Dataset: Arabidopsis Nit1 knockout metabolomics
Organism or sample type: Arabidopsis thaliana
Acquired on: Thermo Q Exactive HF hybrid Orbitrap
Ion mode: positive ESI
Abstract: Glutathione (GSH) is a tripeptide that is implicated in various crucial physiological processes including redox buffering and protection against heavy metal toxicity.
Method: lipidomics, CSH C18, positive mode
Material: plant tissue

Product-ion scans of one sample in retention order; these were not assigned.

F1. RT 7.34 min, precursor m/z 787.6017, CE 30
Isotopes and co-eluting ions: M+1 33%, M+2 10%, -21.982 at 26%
large [above 20% of base peak]	787.601
small [below 20%]	196.912 196.891 184.074

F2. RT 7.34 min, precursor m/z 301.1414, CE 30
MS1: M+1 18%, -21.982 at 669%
large [above 20% of base peak]	301.142
small [below 20%]	301.185

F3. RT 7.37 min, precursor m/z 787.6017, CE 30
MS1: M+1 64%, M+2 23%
large [above 20% of base peak]	787.601
small [below 20%]	196.890 184.073

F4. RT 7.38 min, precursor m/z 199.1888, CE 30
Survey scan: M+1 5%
large [above 20% of base peak]	199.189
small [below 20%]	83.086 74.097

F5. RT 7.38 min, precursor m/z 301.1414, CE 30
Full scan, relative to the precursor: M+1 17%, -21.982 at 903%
large [above 20% of base peak]	301.143
small [below 20%]	106.065

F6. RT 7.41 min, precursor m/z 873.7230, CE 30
large [above 20% of base peak]	693.659 595.282 594.278 593.273 535.261 534.258 533.255
small [below 20%]	711.669 692.656 675.648 592.269 520.242 462.235 461.227 460.222 459.219 298.274 281.267 280.264 263.260 262.253 95.086

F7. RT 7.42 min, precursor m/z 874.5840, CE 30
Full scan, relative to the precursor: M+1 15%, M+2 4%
large [above 20% of base peak]	874.583 694.662 596.285 595.281 594.277 536.264 535.261 534.258
small [below 20%]	712.673 693.660 676.651 593.273 533.256 462.231 461.226 460.221 281.267 280.263 263.258 262.253

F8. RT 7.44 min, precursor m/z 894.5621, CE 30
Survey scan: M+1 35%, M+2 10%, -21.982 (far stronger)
large [above 20% of base peak]	894.552 540.245 539.242
small [below 20%]	616.260 615.254 556.228 555.226 511.205

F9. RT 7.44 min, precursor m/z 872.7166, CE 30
large [above 20% of base peak]	594.279 593.274 592.269 534.258 533.255
small [below 20%]	520.242 461.231 460.222 459.218

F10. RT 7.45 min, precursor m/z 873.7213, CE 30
large [above 20% of base peak]	595.282 594.278 593.274 535.261 534.258
small [below 20%]	693.661 592.269 533.255 462.235 461.227 460.222

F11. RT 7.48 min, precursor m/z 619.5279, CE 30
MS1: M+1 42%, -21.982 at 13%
large [above 20% of base peak]	619.528
small [below 20%]	154.874

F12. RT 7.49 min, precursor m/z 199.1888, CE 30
large [above 20% of base peak]	199.189
small [below 20%]	100.076 74.097

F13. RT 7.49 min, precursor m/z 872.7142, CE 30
large [above 20% of base peak]	594.279 593.275 534.258 533.255
small [below 20%]	592.269 460.222

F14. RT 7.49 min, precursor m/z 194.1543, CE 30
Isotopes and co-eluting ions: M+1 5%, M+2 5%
large [above 20% of base peak]	194.154
small [below 20%]	135.044 129.073 104.071 98.060

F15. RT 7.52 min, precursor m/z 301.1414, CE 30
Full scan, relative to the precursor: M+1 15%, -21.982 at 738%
large [above 20% of base peak]	301.142
small [below 20%]	219.141

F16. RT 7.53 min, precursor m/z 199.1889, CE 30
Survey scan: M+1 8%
large [above 20% of base peak]	199.189
small [below 20%]	100.076 83.085 74.096

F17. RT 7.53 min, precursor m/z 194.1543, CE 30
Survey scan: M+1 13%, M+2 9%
large [above 20% of base peak]	194.154
small [below 20%]	135.044 129.073 104.071 98.060

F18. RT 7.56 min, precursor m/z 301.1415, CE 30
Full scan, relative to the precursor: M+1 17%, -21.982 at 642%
large [above 20% of base peak]	301.142
small [below 20%]	106.065

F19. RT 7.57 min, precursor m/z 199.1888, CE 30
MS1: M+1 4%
large [above 20% of base peak]	199.189
small [below 20%]	74.097

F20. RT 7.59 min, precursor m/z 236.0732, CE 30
large [above 20% of base peak]	219.048 171.120 104.071
small [below 20%]	143.089 141.000 135.083 133.105

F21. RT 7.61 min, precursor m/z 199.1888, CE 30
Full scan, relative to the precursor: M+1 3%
large [above 20% of base peak]	199.189
small [below 20%]	100.076 80.948 74.097

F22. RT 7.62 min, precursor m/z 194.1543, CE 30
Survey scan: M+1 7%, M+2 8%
large [above 20% of base peak]	194.154
small [below 20%]	135.044 129.073 104.071 98.060

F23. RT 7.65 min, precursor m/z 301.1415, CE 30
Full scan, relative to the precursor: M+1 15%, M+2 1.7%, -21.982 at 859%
large [above 20% of base peak]	301.143
small [below 20%]	106.065

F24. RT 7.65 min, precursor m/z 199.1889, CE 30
large [above 20% of base peak]	199.189
small [below 20%]	100.076 74.097

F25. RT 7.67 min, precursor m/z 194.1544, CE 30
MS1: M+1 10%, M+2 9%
large [above 20% of base peak]	194.154
small [below 20%]	135.044 129.073 104.071 98.060

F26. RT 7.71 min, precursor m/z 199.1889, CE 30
large [above 20% of base peak]	199.189
small [below 20%]	100.076 74.097

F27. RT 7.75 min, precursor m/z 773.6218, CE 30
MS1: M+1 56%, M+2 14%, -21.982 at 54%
large [above 20% of base peak]	773.622
small [below 20%]	218.043 184.074 85.961 85.954

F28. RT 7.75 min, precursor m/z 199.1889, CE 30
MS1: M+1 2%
large [above 20% of base peak]	199.189
small [below 20%]	74.096

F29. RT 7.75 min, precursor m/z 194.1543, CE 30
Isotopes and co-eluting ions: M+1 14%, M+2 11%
large [above 20% of base peak]	194.154
small [below 20%]	135.044 129.073 104.071 98.060

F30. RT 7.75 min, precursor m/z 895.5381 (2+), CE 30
large [above 20% of base peak]	616.246 615.245 614.238 600.506 599.504 556.227 555.225 95.086 81.070
small [below 20%]	913.270 912.278 893.533 814.287 755.272 754.270 584.220 583.218 557.226 377.640 263.238 239.095 123.117 121.101 109.101 97.101 93.070 83.086 79.054

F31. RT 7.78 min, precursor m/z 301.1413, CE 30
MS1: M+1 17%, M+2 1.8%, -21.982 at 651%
large [above 20% of base peak]	301.142
small [below 20%]	214.226

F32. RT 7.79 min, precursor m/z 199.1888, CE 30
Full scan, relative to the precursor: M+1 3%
large [above 20% of base peak]	199.189
small [below 20%]	100.075 74.097

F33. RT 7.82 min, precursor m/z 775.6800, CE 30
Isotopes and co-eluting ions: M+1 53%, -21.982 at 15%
large [above 20% of base peak]	775.679
small [below 20%]	435.347 397.368 379.318 193.910

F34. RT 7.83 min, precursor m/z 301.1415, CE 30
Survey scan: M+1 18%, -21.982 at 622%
large [above 20% of base peak]	301.142
small [below 20%]	106.065

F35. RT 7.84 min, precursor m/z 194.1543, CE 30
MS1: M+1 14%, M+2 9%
large [above 20% of base peak]	194.154
small [below 20%]	135.044 129.073 104.071 98.060

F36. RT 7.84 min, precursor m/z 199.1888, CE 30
large [above 20% of base peak]	199.189
small [below 20%]	100.076 74.096

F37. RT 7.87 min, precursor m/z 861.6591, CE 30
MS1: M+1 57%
large [above 20% of base peak]	861.658
small [below 20%]	465.282

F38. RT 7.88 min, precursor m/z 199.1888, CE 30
large [above 20% of base peak]	199.189
small [below 20%]	74.097

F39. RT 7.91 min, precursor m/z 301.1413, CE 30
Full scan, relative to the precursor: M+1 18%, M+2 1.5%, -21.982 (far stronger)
large [above 20% of base peak]	301.143
small [below 20%]	106.065

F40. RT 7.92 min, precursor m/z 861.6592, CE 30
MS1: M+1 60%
large [above 20% of base peak]	861.658
small [below 20%]	465.283

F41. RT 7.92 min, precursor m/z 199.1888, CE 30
large [above 20% of base peak]	199.189
small [below 20%]	74.097

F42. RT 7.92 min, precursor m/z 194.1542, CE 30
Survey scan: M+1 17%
large [above 20% of base peak]	194.154
small [below 20%]	135.044 129.073 104.071 98.060

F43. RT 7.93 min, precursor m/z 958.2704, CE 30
large [above 20% of base peak]	70.048
small [below 20%]	516.388 515.388 432.734 254.802 153.091 147.172 75.095

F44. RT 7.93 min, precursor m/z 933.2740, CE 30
large [above 20% of base peak]	921.759 674.937 649.297 219.136 145.830 80.011

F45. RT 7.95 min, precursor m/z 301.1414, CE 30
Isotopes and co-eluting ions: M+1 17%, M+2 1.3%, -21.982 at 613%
large [above 20% of base peak]	301.142
small [below 20%]	219.883

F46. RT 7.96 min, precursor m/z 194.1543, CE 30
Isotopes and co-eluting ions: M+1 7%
large [above 20% of base peak]	194.154
small [below 20%]	135.044 129.073 104.071 98.060

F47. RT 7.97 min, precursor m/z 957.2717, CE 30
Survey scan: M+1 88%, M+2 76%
large [above 20% of base peak]	666.153 328.879 214.215
small [below 20%]	546.753

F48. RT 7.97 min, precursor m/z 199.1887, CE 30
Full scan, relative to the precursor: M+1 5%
large [above 20% of base peak]	199.189
small [below 20%]	74.097

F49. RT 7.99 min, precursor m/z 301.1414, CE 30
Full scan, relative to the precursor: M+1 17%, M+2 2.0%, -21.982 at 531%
large [above 20% of base peak]	301.142

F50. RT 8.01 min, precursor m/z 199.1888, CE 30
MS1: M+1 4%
large [above 20% of base peak]	199.189
small [below 20%]	100.076 74.097

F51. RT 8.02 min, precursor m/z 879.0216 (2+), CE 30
large [above 20% of base peak]	571.213 570.713 570.212
small [below 20%]	1200.437 1199.434 709.864 601.221 600.723 600.223 534.197 533.697 520.201 111.117 97.101 83.085
